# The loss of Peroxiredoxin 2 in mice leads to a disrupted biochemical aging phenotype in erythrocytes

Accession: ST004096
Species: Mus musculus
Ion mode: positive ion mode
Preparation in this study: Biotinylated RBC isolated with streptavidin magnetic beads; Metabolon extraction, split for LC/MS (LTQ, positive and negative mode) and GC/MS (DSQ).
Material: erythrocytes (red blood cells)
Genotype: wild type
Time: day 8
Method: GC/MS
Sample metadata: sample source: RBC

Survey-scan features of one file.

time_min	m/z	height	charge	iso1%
3.35	68.4	5.8e4	-	-
3.35	79.2	5.9e4	-	-
3.37	205.4	1.3e5	-	-
3.37	202.5	1.1e5	-	-
3.37	241.9	8.5e4	1	23
3.37	133.1	2.4e5	-	-
3.37	52.1	2.1e5	-	-
3.37	113.0	1.7e5	-	-
3.37	132.0	1.3e5	-	-
3.37	150.1	1.3e5	-	-
3.37	51.1	1.1e5	-	-
3.37	201.9	8.3e4	-	-
3.37	132.8	1.8e5	-	-
3.37	130.5	1.6e5	-	-
3.37	93.1	7.1e4	-	-
3.37	105.0	6.6e4	-	-
3.38	206.6	2.3e5	-	-
3.39	85.2	2.4e5	-	-
3.40	283.2	7.9e4	-	-
3.40	265.2	7.1e4	-	-
3.40	67.1	1.5e5	-	-
3.40	156.7	1.3e5	-	-
3.40	190.7	1.3e5	-	-
3.40	96.0	1.2e5	-	-
3.40	65.4	1.1e5	-	-
3.40	154.8	6.4e4	-	-
3.41	114.1	1.6e5	-	-
3.41	64.0	1.6e5	-	-
3.41	155.9	1.5e5	-	-
3.41	98.0	1.3e5	-	-
3.41	53.1	1.2e5	-	-
3.41	209.2	1.2e5	-	-
3.41	128.0	1.1e5	-	-
3.41	141.0	1.0e5	-	-
3.41	89.1	8.0e4	-	-
3.41	113.2	6.5e4	-	-
3.41	88.1	1.0e5	-	-
3.41	176.3	5.9e4	-	-
3.42	280.7	1.2e5	-	-
3.42	93.1	7.2e4	-	-
